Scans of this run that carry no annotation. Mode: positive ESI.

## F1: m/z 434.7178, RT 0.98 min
86.0608 Th / 100
86.0978 Th / 81
110.0700 Th / 47
129.1010 Th / 72
136.0596 Th / 45
136.0781 Th / 40
141.1038 Th / 67
148.0552 Th / 37
169.0966 Th / 54
170.0829 Th / 47
171.0787 Th / 89
197.1005 Th / 53
214.1325 Th / 51
228.1258 Th / 34
237.0529 Th / 36
239.1041 Th / 53
242.1168 Th / 60
244.1293 Th / 92
251.1416 Th / 37
257.0448 Th / 35
313.1510 Th / 73
326.6740 Th / 58
339.1699 Th / 48
355.1598 Th / 50
361.6770 Th / 41
366.1667 Th / 39
414.1953 Th / 53
427.2563 Th / 49

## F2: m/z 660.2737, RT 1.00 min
97.0277 Th / 12
112.0483 Th / 6
115.0396 Th / 8
120.0856 Th / 4
133.0500 Th / 6
136.0601 Th / 9
152.0566 Th / 7
168.0754 Th / 5
200.1278 Th / 14
210.1118 Th / 7
218.1353 Th / 7
219.1429 Th / 5
228.1229 Th / 31
246.1336 Th / 100
247.0777 Th / 4
247.1346 Th / 18
248.1400 Th / 6
264.1424 Th / 19
318.0664 Th / 4
357.1679 Th / 6
378.1758 Th / 20
396.1843 Th / 5
450.0455 Th / 5
488.5136 Th / 4
510.2141 Th / 4
639.2227 Th / 4
642.2631 Th / 4
643.2518 Th / 8

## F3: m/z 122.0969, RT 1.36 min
77.0234 Th / 4
77.0405 Th / 29
79.0544 Th / 25
80.0558 Th / 9
95.0489 Th / 17
98.9532 Th / 4
99.9465 Th / 5
103.0546 Th / 32
105.0453 Th / 4
105.0702 Th / 100

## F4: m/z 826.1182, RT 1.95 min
188.0714 Th / 36
189.0739 Th / 4
205.0986 Th / 19
280.1174 Th / 3
496.0043 Th / 3
539.9996 Th / 4
622.0264 Th / 100
623.0367 Th / 13

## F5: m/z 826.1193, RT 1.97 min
188.0723 Th / 31
189.0732 Th / 6
205.1003 Th / 16
206.1022 Th / 3
260.1435 Th / 4
284.0809 Th / 3
316.8315 Th / 3
424.0912 Th / 3
543.2609 Th / 4
622.0296 Th / 100
623.0300 Th / 19
624.0373 Th / 5
703.4845 Th / 4

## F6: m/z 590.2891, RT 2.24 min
86.0606 Th / 31
127.0878 Th / 65
155.0810 Th / 66
171.0753 Th / 21
187.1083 Th / 52
199.1118 Th / 27
226.1183 Th / 61
227.1036 Th / 59
242.1143 Th / 50
244.1288 Th / 25
266.1131 Th / 23
268.1302 Th / 24
284.1255 Th / 52
325.1521 Th / 36
343.1631 Th / 39
371.1581 Th / 40
410.1732 Th / 25
414.2380 Th / 42
509.2532 Th / 30
509.7547 Th / 32
511.2896 Th / 60
512.2916 Th / 28
517.7690 Th / 40
518.2607 Th / 100
518.7604 Th / 76
519.2597 Th / 31
568.3098 Th / 68
590.2842 Th / 63

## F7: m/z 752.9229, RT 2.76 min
86.0969 Th / 22
155.0805 Th / 13
158.9617 Th / 13
187.1472 Th / 14
215.1411 Th / 82
217.1321 Th / 25
232.1249 Th / 13
244.1352 Th / 27
258.1003 Th / 14
268.1661 Th / 20
316.1912 Th / 26
330.1764 Th / 15
334.0906 Th / 16
344.1826 Th / 100
358.1805 Th / 14
415.2375 Th / 19
453.2077 Th / 14
453.2446 Th / 45
460.2479 Th / 13
465.2402 Th / 20
491.2534 Th / 14
522.2720 Th / 20
588.3126 Th / 31
635.3492 Th / 27
638.3448 Th / 15
653.3589 Th / 70
654.3710 Th / 15
659.2806 Th / 14

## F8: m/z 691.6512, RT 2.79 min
86.0960 Th / 50
136.0731 Th / 70
185.0303 Th / 100
199.1084 Th / 54
227.1048 Th / 58
247.1519 Th / 51
267.1541 Th / 48
269.1731 Th / 48
284.1280 Th / 71
315.1679 Th / 59
339.1716 Th / 47
365.2286 Th / 45
398.2150 Th / 72
399.2348 Th / 99
438.7253 Th / 65
447.7345 Th / 57
469.7490 Th / 48
492.2617 Th / 46
496.2235 Th / 47
496.2705 Th / 49
496.7372 Th / 59
497.2219 Th / 48
497.2721 Th / 44
576.3365 Th / 45
590.3657 Th / 44
610.3547 Th / 67
657.3085 Th / 85
658.3326 Th / 84

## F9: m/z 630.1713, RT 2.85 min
85.0264 Th / 8
129.0557 Th / 13
129.1041 Th / 7
130.0642 Th / 6
147.0659 Th / 8
177.0565 Th / 6
182.9967 Th / 9
252.0459 Th / 9
272.1758 Th / 8
287.1765 Th / 9
289.0875 Th / 6
301.0693 Th / 12
303.0856 Th / 100
304.0900 Th / 10
325.0740 Th / 18
331.0649 Th / 15
331.0971 Th / 42
334.0742 Th / 11
341.0263 Th / 7
377.0489 Th / 7
395.0736 Th / 9
401.0799 Th / 13
476.1120 Th / 38
478.1217 Th / 9
483.1213 Th / 6
484.1201 Th / 7
487.1117 Th / 10
504.0903 Th / 7

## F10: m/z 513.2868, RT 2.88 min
84.0434 Th / 6
86.0960 Th / 10
101.0739 Th / 8
120.0823 Th / 15
121.0845 Th / 5
126.0541 Th / 6
148.0614 Th / 6
167.1148 Th / 6
171.1503 Th / 18
172.1495 Th / 6
183.1502 Th / 6
195.1146 Th / 7
217.1327 Th / 15
227.1082 Th / 9
245.1153 Th / 100
246.1230 Th / 14
340.6952 Th / 5
341.1793 Th / 5
342.1814 Th / 25
343.1859 Th / 8
358.2154 Th / 20
427.2717 Th / 17
428.2718 Th / 8
455.2651 Th / 23
456.2694 Th / 21
458.2829 Th / 7
472.2909 Th / 18
486.2679 Th / 5

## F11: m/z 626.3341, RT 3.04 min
83.0542 Th / 4
86.0970 Th / 5
174.0298 Th / 3
193.0953 Th / 3
245.1402 Th / 4
249.1562 Th / 3
293.1082 Th / 3
311.1916 Th / 3
329.1199 Th / 3
397.2084 Th / 5
422.8458 Th / 3
479.2691 Th / 4
541.0107 Th / 10
574.6176 Th / 4
577.3486 Th / 3
590.5861 Th / 3
606.2455 Th / 4
622.0264 Th / 9
622.9481 Th / 5
623.0322 Th / 100
624.0331 Th / 41
624.3163 Th / 4

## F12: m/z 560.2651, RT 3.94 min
120.0796 Th / 2
132.9857 Th / 2
173.1301 Th / 3
211.1432 Th / 2
220.9350 Th / 2
239.1201 Th / 3
248.9202 Th / 2
262.9817 Th / 2
288.8670 Th / 2
288.9221 Th / 2
329.1455 Th / 1
337.2368 Th / 2
365.2367 Th / 2
378.8564 Th / 4
402.9542 Th / 3
416.1547 Th / 2
416.2016 Th / 2
428.1854 Th / 2
430.9506 Th / 3
437.8713 Th / 2
438.8934 Th / 2
446.9577 Th / 3
487.2188 Th / 1
506.2335 Th / 3
536.2397 Th / 3
539.2745 Th / 2
558.2153 Th / 2
560.2617 Th / 100

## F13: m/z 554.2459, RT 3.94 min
103.9508 Th / 2
140.0635 Th / 2
178.9384 Th / 2
214.9546 Th / 2
272.0907 Th / 3
280.1421 Th / 4
280.8941 Th / 2
281.0815 Th / 2
304.1137 Th / 2
322.8742 Th / 2
341.0577 Th / 2
347.2168 Th / 2
396.9760 Th / 2
403.1802 Th / 2
430.2348 Th / 2
473.0566 Th / 2
476.1707 Th / 2
480.2382 Th / 2
483.2964 Th / 3
484.7958 Th / 3
488.7524 Th / 2
500.2324 Th / 7
504.2968 Th / 2
518.2315 Th / 3
519.2311 Th / 4
536.2329 Th / 16
537.2227 Th / 3
554.2452 Th / 100

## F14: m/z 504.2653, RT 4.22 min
130.9657 Th / 5
136.0772 Th / 6
158.0236 Th / 5
173.0492 Th / 6
272.9082 Th / 5
304.0021 Th / 6
337.7927 Th / 4
338.1303 Th / 5
340.8679 Th / 4
346.8241 Th / 4
350.8979 Th / 4
358.1840 Th / 5
371.1850 Th / 6
374.2240 Th / 8
396.8345 Th / 5
404.7312 Th / 6
412.8527 Th / 5
422.2381 Th / 4
442.0271 Th / 4
456.8789 Th / 5
478.0455 Th / 7
486.2613 Th / 15
487.2480 Th / 14
502.3109 Th / 4
504.2623 Th / 100

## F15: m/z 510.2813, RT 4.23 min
109.0734 Th / 7
144.0634 Th / 7
188.9149 Th / 22
198.0976 Th / 9
206.9228 Th / 5
227.9253 Th / 8
235.8656 Th / 6
274.8513 Th / 6
280.1693 Th / 5
284.1136 Th / 5
293.0785 Th / 6
304.8399 Th / 9
314.8859 Th / 9
318.1927 Th / 9
393.9268 Th / 8
403.0963 Th / 5
438.1875 Th / 6
438.5248 Th / 9
474.2542 Th / 7
475.2319 Th / 6
475.2521 Th / 7
493.1949 Th / 6
504.2535 Th / 11
510.2784 Th / 100

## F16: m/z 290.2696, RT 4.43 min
83.9760 Th / 7
84.0822 Th / 10
88.0769 Th / 29
89.0789 Th / 10
96.0678 Th / 8
114.9172 Th / 6
118.0875 Th / 7
122.0805 Th / 9
123.0193 Th / 8
155.9227 Th / 10
170.9672 Th / 10
180.9983 Th / 10
183.1136 Th / 5
186.8989 Th / 9
194.1433 Th / 6
205.0975 Th / 13
206.9318 Th / 6
220.9312 Th / 5
236.9160 Th / 7
242.2465 Th / 100
243.2503 Th / 7
250.8957 Th / 10
290.2660 Th / 79

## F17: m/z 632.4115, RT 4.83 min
213.1644 Th / 3
337.2538 Th / 3
355.2629 Th / 100
356.2665 Th / 32
373.2733 Th / 21
374.2764 Th / 8
431.2762 Th / 20
432.2786 Th / 5
447.2416 Th / 18
448.2433 Th / 5
465.2511 Th / 26
466.2549 Th / 6
483.2620 Th / 5

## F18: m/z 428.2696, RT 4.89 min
213.1647 Th / 3
245.1528 Th / 6
254.2042 Th / 3
337.2516 Th / 4
355.2633 Th / 100
356.2664 Th / 30
357.2704 Th / 4
373.2729 Th / 4
411.2198 Th / 5

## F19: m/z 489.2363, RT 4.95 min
82.9479 Th / 7
86.0593 Th / 9
158.1009 Th / 10
233.1578 Th / 8
287.8393 Th / 7
288.9200 Th / 9
324.9571 Th / 7
326.9108 Th / 8
337.2459 Th / 7
353.0288 Th / 9
412.2230 Th / 9
429.2331 Th / 37
431.2729 Th / 32
432.2769 Th / 15
433.2343 Th / 24
447.1129 Th / 7
447.2401 Th / 66
448.2372 Th / 14
449.2904 Th / 10
453.2617 Th / 20
454.2331 Th / 7
456.2567 Th / 8
465.2535 Th / 100
466.2454 Th / 8
470.2579 Th / 7
483.2359 Th / 22
487.1936 Th / 7
489.2292 Th / 11

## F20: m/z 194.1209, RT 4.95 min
91.0578 Th / 9
98.0619 Th / 5
105.0707 Th / 13
106.0782 Th / 11
107.0511 Th / 22
108.0572 Th / 6
128.9642 Th / 10
135.0442 Th / 100
138.1267 Th / 7
148.0616 Th / 10
187.0094 Th / 9

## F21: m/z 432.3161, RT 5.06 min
90.9781 Th / 44
91.9820 Th / 41
123.0771 Th / 44
147.1158 Th / 60
149.1302 Th / 42
173.1303 Th / 37
199.1455 Th / 38
201.0820 Th / 56
206.9279 Th / 35
211.1474 Th / 64
225.1618 Th / 71
229.1582 Th / 100
232.9777 Th / 41
236.0540 Th / 32
240.9778 Th / 56
248.8852 Th / 39
250.0369 Th / 46
257.1897 Th / 35
261.2202 Th / 47
288.8396 Th / 37
294.8770 Th / 36
306.2075 Th / 42
312.9156 Th / 35
321.2594 Th / 61
348.0370 Th / 38
385.2113 Th / 39
412.2528 Th / 44
414.3036 Th / 83

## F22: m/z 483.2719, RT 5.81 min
90.9811 Th / 9
145.0999 Th / 9
158.9701 Th / 9
172.0561 Th / 9
218.0826 Th / 6
232.9467 Th / 8
251.0589 Th / 7
260.0877 Th / 12
282.9013 Th / 6
344.8054 Th / 7
354.9410 Th / 7
420.2176 Th / 5
437.2632 Th / 100
438.2716 Th / 22
438.3188 Th / 8
439.2662 Th / 5
441.3011 Th / 7

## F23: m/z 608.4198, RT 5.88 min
215.1814 Th / 4
275.2025 Th / 4
321.2625 Th / 4
357.2796 Th / 100
358.2830 Th / 24
359.2849 Th / 4
403.2693 Th / 4
403.7667 Th / 3
421.7791 Th / 3
431.2480 Th / 14
432.2502 Th / 5
449.2591 Th / 25
450.2567 Th / 7
467.2668 Th / 15

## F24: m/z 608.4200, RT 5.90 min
195.1423 Th / 6
215.1763 Th / 4
221.1559 Th / 3
243.2131 Th / 4
247.1673 Th / 3
339.2689 Th / 7
357.2790 Th / 100
358.2819 Th / 27
359.2850 Th / 7
394.7648 Th / 6
412.2754 Th / 11
431.2490 Th / 16
432.2484 Th / 4
449.2561 Th / 25
450.2576 Th / 7
467.2660 Th / 16

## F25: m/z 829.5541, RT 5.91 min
357.2775 Th / 4
415.2805 Th / 9
437.1949 Th / 24
437.2657 Th / 100
438.1901 Th / 7
438.2665 Th / 20
455.2770 Th / 5
829.5571 Th / 7

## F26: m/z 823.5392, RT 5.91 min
136.0711 Th / 4
145.1023 Th / 5
222.0835 Th / 3
280.1166 Th / 3
306.1540 Th / 3
340.1558 Th / 3
409.2495 Th / 3
415.2811 Th / 11
416.2925 Th / 5
431.2498 Th / 18
432.2479 Th / 3
433.3058 Th / 3
435.1978 Th / 3
437.1908 Th / 16
437.2625 Th / 24
449.2559 Th / 16
451.2698 Th / 4
467.2777 Th / 8
468.2775 Th / 7
505.2524 Th / 3
573.2349 Th / 4
618.3848 Th / 5
627.3893 Th / 13
627.8915 Th / 21
757.5027 Th / 3
779.1063 Th / 3
806.9617 Th / 4
823.5428 Th / 100

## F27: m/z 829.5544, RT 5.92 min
415.2822 Th / 7
437.1947 Th / 27
437.2650 Th / 100
438.2002 Th / 5
438.2699 Th / 26
439.2730 Th / 3
829.5617 Th / 7

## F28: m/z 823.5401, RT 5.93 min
101.0689 Th / 4
111.0041 Th / 3
265.2839 Th / 4
337.2301 Th / 3
358.2769 Th / 3
392.1389 Th / 4
415.2820 Th / 16
431.2583 Th / 11
432.2481 Th / 5
437.1915 Th / 11
437.2635 Th / 31
449.2610 Th / 19
468.1809 Th / 3
485.2838 Th / 4
507.2570 Th / 4
563.2306 Th / 3
601.7672 Th / 3
618.9059 Th / 5
619.8735 Th / 4
623.4594 Th / 3
623.7884 Th / 3
627.3914 Th / 12
627.9007 Th / 10
628.8878 Th / 3
779.4979 Th / 3
782.9609 Th / 3
786.4633 Th / 3
823.5378 Th / 100

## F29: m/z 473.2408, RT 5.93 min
79.0537 Th / 5
80.9477 Th / 3
140.0661 Th / 4
141.0732 Th / 4
395.2298 Th / 5
413.2340 Th / 9
415.2842 Th / 100
416.3049 Th / 5
418.1358 Th / 4
431.2374 Th / 5
433.2873 Th / 12
437.2625 Th / 7
438.2646 Th / 3
439.2620 Th / 5
449.2029 Th / 4
449.2588 Th / 20
451.2646 Th / 4
467.2721 Th / 7
469.2666 Th / 4

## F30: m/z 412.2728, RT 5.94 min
96.0878 Th / 4
105.0681 Th / 4
109.1002 Th / 8
119.0839 Th / 14
125.1001 Th / 3
135.0784 Th / 4
135.1140 Th / 3
147.1159 Th / 8
149.1312 Th / 4
193.1255 Th / 4
195.1433 Th / 5
196.1342 Th / 4
203.1782 Th / 6
215.1818 Th / 15
221.1544 Th / 6
229.1953 Th / 8
243.2087 Th / 11
244.2133 Th / 4
247.1696 Th / 5
248.1746 Th / 6
249.1875 Th / 6
261.1830 Th / 9
263.2025 Th / 4
275.1960 Th / 4
289.2133 Th / 4
357.2787 Th / 100
358.2803 Th / 19
395.2266 Th / 11

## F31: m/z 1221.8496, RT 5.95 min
437.2647 Th / 75
438.2682 Th / 17
823.5369 Th / 5
824.5434 Th / 13
825.5438 Th / 13
826.5471 Th / 4
829.5562 Th / 100
830.5582 Th / 57
831.5634 Th / 12

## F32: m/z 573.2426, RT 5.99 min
177.0859 Th / 4
234.9345 Th / 6
301.2159 Th / 6
340.9237 Th / 5
357.2822 Th / 6
361.0102 Th / 8
415.2878 Th / 4
431.2426 Th / 4
436.8972 Th / 6
437.2083 Th / 10
437.2631 Th / 100
438.1956 Th / 4
438.2644 Th / 18
439.2622 Th / 10
440.2803 Th / 4
457.0914 Th / 4
466.2693 Th / 4
467.2842 Th / 4
478.2763 Th / 4
479.0480 Th / 5
479.2454 Th / 5
495.2166 Th / 5
505.2510 Th / 14
506.2378 Th / 4
529.2217 Th / 9
531.1615 Th / 5
570.8253 Th / 6
573.2418 Th / 10

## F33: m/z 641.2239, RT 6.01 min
158.9644 Th / 8
226.9494 Th / 7
245.1083 Th / 10
247.8025 Th / 9
262.9238 Th / 9
288.1656 Th / 11
348.1046 Th / 8
366.8670 Th / 7
403.1818 Th / 8
414.9344 Th / 10
415.2856 Th / 8
437.1772 Th / 8
437.2659 Th / 100
438.2708 Th / 27
455.2771 Th / 8
490.2176 Th / 9
505.2480 Th / 25
506.2493 Th / 7
508.2408 Th / 8
520.2056 Th / 10
547.1631 Th / 7
553.1807 Th / 9
563.2217 Th / 9
573.2448 Th / 11
574.2344 Th / 11
578.1585 Th / 9
599.1787 Th / 10
625.3329 Th / 8

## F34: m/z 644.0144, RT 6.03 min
80.9469 Th / 6
84.9580 Th / 6
99.9895 Th / 7
140.9601 Th / 6
159.0052 Th / 8
168.9348 Th / 8
235.1332 Th / 6
236.9268 Th / 9
239.1598 Th / 8
242.9439 Th / 6
334.8860 Th / 13
351.2700 Th / 6
436.8733 Th / 7
437.2656 Th / 100
438.2672 Th / 34
505.2684 Th / 28
506.2594 Th / 9
546.2725 Th / 6
573.2374 Th / 9
574.2345 Th / 8
575.2122 Th / 7
581.2953 Th / 6
589.2300 Th / 6
589.3101 Th / 7
599.3054 Th / 8
602.1921 Th / 6
613.2759 Th / 6
639.3427 Th / 8

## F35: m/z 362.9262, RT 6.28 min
90.9769 Th / 100
121.1037 Th / 10
128.9537 Th / 13
158.9615 Th / 13
161.0294 Th / 9
175.0342 Th / 13
208.0271 Th / 10
224.9275 Th / 8
226.9499 Th / 9
301.1867 Th / 8
361.2338 Th / 5

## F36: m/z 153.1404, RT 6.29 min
94.0675 Th / 14
96.0805 Th / 4
98.0818 Th / 5
124.0874 Th / 8
125.1077 Th / 12
126.0557 Th / 6
134.0704 Th / 6
153.1387 Th / 100

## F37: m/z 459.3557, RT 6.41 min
120.9905 Th / 9
122.9487 Th / 8
128.9556 Th / 11
140.9570 Th / 7
184.8900 Th / 26
190.9220 Th / 9
252.0836 Th / 9
252.8849 Th / 6
266.0602 Th / 9
279.1148 Th / 6
348.7853 Th / 7
415.2858 Th / 9
438.2247 Th / 9
445.2268 Th / 6
459.3532 Th / 100

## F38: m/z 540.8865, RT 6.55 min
90.9780 Th / 18
120.9737 Th / 7
128.9568 Th / 9
184.8889 Th / 9
185.8918 Th / 8
199.0832 Th / 5
200.9531 Th / 100
203.0513 Th / 7
221.1461 Th / 8
226.9454 Th / 7
231.0496 Th / 7
233.1937 Th / 5
252.2729 Th / 7
256.2620 Th / 13
264.2711 Th / 22
265.2737 Th / 18
274.2229 Th / 6
283.2621 Th / 10
284.0668 Th / 7
284.2965 Th / 12
294.9319 Th / 5
338.9334 Th / 6
382.1886 Th / 5
406.1726 Th / 9
499.2420 Th / 7
538.4060 Th / 6
539.3127 Th / 5
539.3708 Th / 9

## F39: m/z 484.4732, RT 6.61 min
88.0752 Th / 15
123.9476 Th / 6
128.9505 Th / 6
146.8226 Th / 5
185.2129 Th / 6
189.8474 Th / 5
193.1586 Th / 7
228.2326 Th / 100
229.2346 Th / 22
246.1107 Th / 5
246.2489 Th / 8
247.2491 Th / 5
253.0671 Th / 6
255.2343 Th / 13
256.2240 Th / 6
256.2633 Th / 19
257.2305 Th / 5
257.2629 Th / 6
267.2762 Th / 5
275.2775 Th / 6
283.2651 Th / 65
284.2647 Th / 8
284.2953 Th / 8
311.2931 Th / 7
367.3190 Th / 7
463.1692 Th / 6
466.0167 Th / 5
484.4769 Th / 72

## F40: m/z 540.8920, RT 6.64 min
90.9747 Th / 4
102.0565 Th / 9
106.9641 Th / 8
129.9556 Th / 7
152.0578 Th / 8
158.9642 Th / 14
184.8976 Th / 11
200.9270 Th / 11
200.9521 Th / 100
201.9559 Th / 9
202.8996 Th / 13
226.9513 Th / 7
256.2624 Th / 23
264.2654 Th / 12
268.8482 Th / 6
282.2816 Th / 8
283.2515 Th / 6
284.2968 Th / 7
290.8273 Th / 7
303.1840 Th / 6
310.9283 Th / 7
311.2971 Th / 26
312.3114 Th / 9
336.9315 Th / 4
407.1621 Th / 6
447.2486 Th / 7
476.2600 Th / 7
514.8784 Th / 5

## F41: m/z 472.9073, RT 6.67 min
80.9487 Th / 7
121.0155 Th / 9
123.0408 Th / 9
133.9883 Th / 7
157.0896 Th / 7
184.8834 Th / 11
191.0290 Th / 11
200.9509 Th / 100
202.9566 Th / 11
227.1983 Th / 6
239.9717 Th / 6
268.9396 Th / 11
283.0615 Th / 8
292.8630 Th / 9
309.0457 Th / 6
324.2466 Th / 6
327.3036 Th / 7
336.9228 Th / 9
382.1137 Th / 8
407.7882 Th / 7
413.2719 Th / 5
471.3298 Th / 11

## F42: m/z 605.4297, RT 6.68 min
80.9491 Th / 8
128.9574 Th / 6
178.0287 Th / 6
200.9527 Th / 100
226.9507 Th / 6
250.1729 Th / 7
264.9417 Th / 6
266.1452 Th / 7
267.1595 Th / 7
283.2206 Th / 7
284.8197 Th / 6
290.9405 Th / 7
307.1050 Th / 7
311.0948 Th / 7
336.9203 Th / 20
352.1833 Th / 7
359.0444 Th / 7
368.8991 Th / 8
407.1658 Th / 6
417.2318 Th / 6
437.1975 Th / 16
516.3235 Th / 8
585.4491 Th / 7
602.4781 Th / 8
603.3022 Th / 7
603.3826 Th / 5
603.4676 Th / 5
605.4274 Th / 82

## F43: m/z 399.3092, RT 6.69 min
111.0935 Th / 6
161.1364 Th / 12
184.8897 Th / 6
329.0984 Th / 5
333.0044 Th / 6
355.1909 Th / 6
399.3091 Th / 100

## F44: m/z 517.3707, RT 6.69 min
106.9514 Th / 10
128.9519 Th / 11
177.0136 Th / 8
213.0509 Th / 7
224.8897 Th / 6
225.0348 Th / 8
226.9609 Th / 13
228.2301 Th / 7
252.8660 Th / 8
256.2775 Th / 12
270.3199 Th / 6
293.9370 Th / 6
304.8523 Th / 8
310.9233 Th / 5
315.1880 Th / 8
430.1068 Th / 5
453.2642 Th / 11
496.4344 Th / 8
511.7596 Th / 5
514.5257 Th / 9
515.1945 Th / 10
515.4154 Th / 7
515.4484 Th / 8
517.3764 Th / 100

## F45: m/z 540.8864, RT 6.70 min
85.1041 Th / 8
107.0490 Th / 6
111.0965 Th / 6
145.0265 Th / 8
158.9658 Th / 5
197.0760 Th / 5
200.9524 Th / 100
225.8791 Th / 5
250.8827 Th / 5
252.2702 Th / 6
256.2611 Th / 26
257.2675 Th / 7
282.2805 Th / 8
283.2752 Th / 10
284.2951 Th / 18
285.2873 Th / 10
286.2726 Th / 7
294.8670 Th / 7
305.0970 Th / 5
311.2922 Th / 13
311.7764 Th / 5
312.2968 Th / 18
336.9355 Th / 8
438.6956 Th / 9
469.3165 Th / 6
504.5423 Th / 6
538.3856 Th / 8
539.3763 Th / 7

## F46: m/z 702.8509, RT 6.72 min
90.9782 Th / 11
158.9621 Th / 32
168.1378 Th / 5
184.0736 Th / 71
184.8884 Th / 6
186.0777 Th / 6
200.9527 Th / 6
226.8712 Th / 4
226.9520 Th / 100
227.2368 Th / 5
227.9533 Th / 6
294.8611 Th / 8
300.9171 Th / 5
302.0752 Th / 6
320.2298 Th / 5
346.7864 Th / 5
362.9232 Th / 23
364.2805 Th / 6
367.2235 Th / 7
371.1555 Th / 6
430.8378 Th / 7
455.1699 Th / 5
515.8999 Th / 5
518.1720 Th / 5
522.3530 Th / 6
603.5477 Th / 6
643.4081 Th / 8
670.4373 Th / 6

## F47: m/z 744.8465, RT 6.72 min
85.1022 Th / 7
104.1098 Th / 6
106.9651 Th / 6
184.0786 Th / 9
200.9521 Th / 100
226.9497 Th / 24
267.9025 Th / 9
268.8645 Th / 9
268.9379 Th / 17
294.9451 Th / 6
295.2967 Th / 7
323.2597 Th / 6
327.1432 Th / 7
336.9232 Th / 14
385.1458 Th / 6
404.9218 Th / 22
472.9071 Th / 11
473.8160 Th / 5
479.2036 Th / 6
557.9640 Th / 9
603.5419 Th / 10
605.5671 Th / 6
638.9897 Th / 8
644.3489 Th / 7
682.4933 Th / 8
683.4778 Th / 8
740.4000 Th / 8
741.5007 Th / 6

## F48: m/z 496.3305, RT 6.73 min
83.0620 Th / 18
90.9757 Th / 69
153.0526 Th / 7
156.9838 Th / 6
158.9655 Th / 100
160.9812 Th / 6
162.8958 Th / 7
177.0911 Th / 6
183.1784 Th / 6
197.0816 Th / 8
226.8780 Th / 5
226.9516 Th / 66
251.0910 Th / 8
252.8779 Th / 5
289.0267 Th / 6
293.0124 Th / 5
295.8617 Th / 6
307.1144 Th / 7
345.1702 Th / 7
347.7983 Th / 9
349.2708 Th / 6
360.9925 Th / 6
362.9414 Th / 6
431.3242 Th / 6
438.2026 Th / 9
451.1971 Th / 6
493.2233 Th / 5
496.3305 Th / 49

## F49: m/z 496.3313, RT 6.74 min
83.0604 Th / 9
89.0296 Th / 12
90.9776 Th / 89
149.1845 Th / 9
158.9640 Th / 99
159.9622 Th / 6
182.8960 Th / 6
226.8819 Th / 9
226.9526 Th / 100
227.9565 Th / 8
240.2276 Th / 9
248.0557 Th / 10
273.9687 Th / 14
277.1742 Th / 10
294.8609 Th / 12
296.0931 Th / 9
296.1730 Th / 7
297.2109 Th / 7
312.8269 Th / 7
332.3093 Th / 10
344.8160 Th / 10
434.1931 Th / 7
477.1746 Th / 6
494.3771 Th / 10

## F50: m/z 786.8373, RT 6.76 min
86.0975 Th / 17
90.9784 Th / 8
123.1111 Th / 7
146.9862 Th / 6
158.9642 Th / 7
162.9068 Th / 5
174.9556 Th / 12
184.0728 Th / 100
185.0750 Th / 13
200.9499 Th / 6
238.9312 Th / 6
242.9478 Th / 13
288.1587 Th / 5
294.8817 Th / 6
310.9273 Th / 30
362.9211 Th / 9
378.9107 Th / 15
385.1177 Th / 5
437.1962 Th / 7
445.2119 Th / 5
450.8972 Th / 5
456.8540 Th / 6
514.9104 Th / 6
524.8276 Th / 5
577.0641 Th / 5
613.3539 Th / 5
697.4783 Th / 5
783.1987 Th / 8

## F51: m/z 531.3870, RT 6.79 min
85.0996 Th / 6
95.0844 Th / 6
158.9643 Th / 9
190.9219 Th / 7
200.9555 Th / 10
203.0741 Th / 9
217.1006 Th / 5
223.0938 Th / 5
224.2373 Th / 7
226.9510 Th / 12
227.1258 Th / 5
228.1903 Th / 6
264.2717 Th / 6
283.2633 Th / 37
284.2640 Th / 31
285.2652 Th / 13
299.2762 Th / 7
333.2511 Th / 9
377.2458 Th / 11
387.1826 Th / 9
389.2640 Th / 6
454.0747 Th / 5
480.4979 Th / 9
489.1445 Th / 6
528.5178 Th / 6
529.0602 Th / 6
529.3599 Th / 7
531.3862 Th / 100

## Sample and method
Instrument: maXis
Run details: strain: Propionibacterium acnes SK137; time: 72 h anaerobic incubation; run type: medium control; method: polar C18 reverse phase, positive ESI, maXis Q-ToF; medium: fecal culture medium with bile salts; extract: methanol
Study: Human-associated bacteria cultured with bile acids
